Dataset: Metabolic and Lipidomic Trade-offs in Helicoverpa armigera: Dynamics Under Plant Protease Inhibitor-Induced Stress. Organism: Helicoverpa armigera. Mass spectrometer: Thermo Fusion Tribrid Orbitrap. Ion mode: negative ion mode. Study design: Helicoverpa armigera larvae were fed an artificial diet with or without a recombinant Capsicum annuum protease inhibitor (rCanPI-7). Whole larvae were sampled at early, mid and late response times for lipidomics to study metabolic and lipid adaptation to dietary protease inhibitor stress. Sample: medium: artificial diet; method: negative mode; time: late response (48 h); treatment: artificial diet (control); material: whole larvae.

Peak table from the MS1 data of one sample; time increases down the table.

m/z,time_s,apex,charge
659.4698,645,1.2e4,-
856.5332,647,8.8e4,1
1175.7770,647,7.3e4,1
795.4882,647,6.5e4,1
1098.5114,647,5.1e4,1
451.3410,647,3.6e4,1
572.4904,647,2.5e4,1
779.4869,647,2.0e4,-
925.5241,647,1.7e4,-
729.5559,647,1.6e4,1
891.5461,647,1.5e4,-
508.4746,647,1.3e4,-
949.5140,647,1.3e4,-
873.5702,647,1.3e4,-
845.5557,647,1.2e4,-
778.5151,647,1.2e4,-
883.4961,647,1.2e4,-
1088.4827,647,1.1e4,-
632.5034,647,1.1e4,-
823.5375,647,1.1e4,-
1168.9941,647,9.3e3,-
647.4882,649,8.0e4,1
387.1147,649,7.7e4,1
930.5419,649,7.3e4,1
671.5148,649,6.0e4,1
760.5142,649,5.6e4,1
689.5242,649,5.5e4,1
316.9480,649,5.4e4,-
815.5087,649,5.2e4,1
668.4570,649,5.2e4,1
664.4772,649,4.8e4,1
696.4980,649,3.7e4,1
997.5260,649,3.7e4,1
863.4759,649,3.4e4,1
384.9356,649,3.4e4,-
735.5670,649,3.2e4,1
616.5165,649,3.0e4,-
824.4722,649,2.9e4,1
640.5164,649,2.8e4,-
452.9230,649,2.6e4,-
794.4968,649,2.6e4,-
758.5349,649,2.5e4,1
377.2732,649,2.5e4,-
361.1635,649,2.5e4,-
248.9606,649,2.4e4,-
1166.4990,649,2.4e4,1
710.4686,649,2.3e4,-
593.4909,649,2.2e4,1
635.5010,649,2.2e4,-
769.5126,649,2.1e4,1
622.5057,649,2.1e4,-
1020.4956,649,1.8e4,1
802.6571,649,1.8e4,-
717.4723,649,1.6e4,-
844.6667,649,1.4e4,-
491.3598,649,1.3e4,-
1065.5131,649,1.3e4,-
892.4561,649,1.3e4,-
752.5240,649,1.2e4,1
455.1023,649,1.2e4,-
612.5222,649,1.1e4,-
625.5056,649,1.1e4,-
865.5621,649,1.0e4,-
765.5779,650,9.1e4,1
623.5265,650,6.6e4,1
882.5493,650,6.4e4,1
849.5511,650,5.6e4,-
613.4803,650,5.1e4,1
790.5000,650,3.3e4,-
341.1091,650,2.9e4,-
625.4149,650,2.8e4,-
853.5815,650,2.7e4,-
556.4508,650,2.6e4,-
574.4618,650,2.4e4,-
636.3866,650,2.3e4,-
734.5359,650,2.0e4,1
841.5211,650,1.8e4,-
842.5556,650,1.6e4,-
339.3271,650,1.0e4,-
265.1482,650,9.3e3,-
854.5191,652,3.6e4,1
770.5364,652,2.4e4,-
665.5491,652,1.7e4,1
863.6991,652,1.5e4,1
642.4973,652,1.4e4,-
890.7192,652,1.2e4,-
570.4663,652,1.2e4,-
772.4681,654,9.5e4,1
784.5509,654,6.7e4,1
750.5271,654,5.5e4,1
777.5068,654,3.3e4,-
621.3060,654,3.0e4,1
840.4561,654,2.9e4,-
691.5638,654,2.6e4,1
887.5665,654,2.3e4,-
844.4647,654,2.3e4,-
798.4682,654,2.1e4,-
563.4689,654,1.6e4,-
783.4607,654,9.9e3,-
605.5164,656,3.6e4,1
714.4333,656,1.9e4,-
714.4434,656,1.5e4,-
738.5468,656,1.4e4,-
840.5760,656,1.2e4,-
725.5338,657,5.0e4,-
740.4697,657,4.9e4,1
714.5578,657,4.3e4,-
889.7147,657,2.2e4,-
714.5690,657,2.2e4,-
295.1827,657,9.8e3,-
870.4841,659,2.0e4,-
720.2173,659,1.9e4,1
708.8746,659,1.7e4,-
805.5263,659,1.4e4,-
741.5637,661,5.4e4,-
737.5406,661,4.8e4,-
883.5410,661,4.2e4,1
944.4872,661,4.1e4,1
798.4855,661,3.1e4,-
734.5809,661,3.1e4,-
799.4884,661,2.8e4,-
875.5669,661,2.0e4,-
546.4666,661,1.8e4,-
567.5011,661,1.1e4,-
683.5489,661,9.5e3,-
824.4854,663,3.4e4,1
912.5221,663,1.7e4,-
397.3693,665,4.5e4,1
687.4996,665,3.4e4,-
582.5125,665,2.8e4,-
557.4585,665,2.2e4,1
740.6031,665,2.1e4,-
847.5707,665,1.4e4,-
586.5067,665,1.2e4,-
729.5534,665,1.1e4,-
813.5502,665,9.8e3,-
200.6406,666,3.9e4,-
200.8902,666,1.7e4,-
200.7667,666,1.1e4,-
802.6211,668,6.3e4,1
803.6068,668,4.8e4,-
802.6342,668,2.6e4,-
799.5619,668,1.8e4,-
570.4675,668,1.3e4,-
932.5178,668,1.1e4,-
963.6283,668,1.1e4,-
828.6535,670,4.0e4,1
207.2705,670,2.3e4,-
200.6435,670,2.0e4,-
828.6789,670,1.5e4,-
1181.7053,670,1.0e4,-
207.1447,672,6.3e4,-
845.5673,672,4.1e4,-
673.4835,672,3.4e4,1
207.1478,672,2.9e4,-
860.5218,672,2.8e4,-
207.3938,672,2.7e4,-
872.6020,672,1.9e4,-
606.5106,672,1.6e4,-
858.5878,672,1.4e4,-
207.3969,672,1.3e4,-
200.8930,672,1.2e4,-
564.5008,672,1.0e4,-
770.5631,672,1.0e4,-
770.5801,673,6.2e4,1
835.7105,673,2.4e4,1
912.5391,673,2.3e4,1
552.5013,673,1.7e4,-
809.3596,673,1.5e4,-
203.9766,673,1.5e4,-
203.9828,673,1.5e4,-
821.5496,675,3.9e4,1
203.8551,675,3.2e4,-
623.4903,675,3.1e4,1
958.5376,675,1.8e4,-
672.4995,675,1.1e4,-
852.5779,677,5.9e4,1
828.4968,677,2.2e4,1
753.5155,677,1.6e4,-
828.4837,677,1.3e4,-
603.4999,677,1.2e4,-
828.4706,677,1.1e4,-
779.5956,679,3.2e4,1
846.5709,679,1.9e4,-
904.5945,679,1.5e4,1
829.4919,679,1.2e4,-
835.6879,679,1.2e4,-
942.5572,679,9.5e3,1
712.5294,679,9.3e3,-
754.5388,681,6.2e4,1
775.5495,681,4.9e4,-
857.6016,681,9.7e3,-
815.5964,681,9.3e3,-
939.5394,682,5.7e4,1
886.5367,682,5.1e4,1
1032.5396,682,5.0e4,1
788.5916,682,4.6e4,-
796.5143,682,4.4e4,1
699.4991,682,2.5e4,-
800.5906,682,2.0e4,1
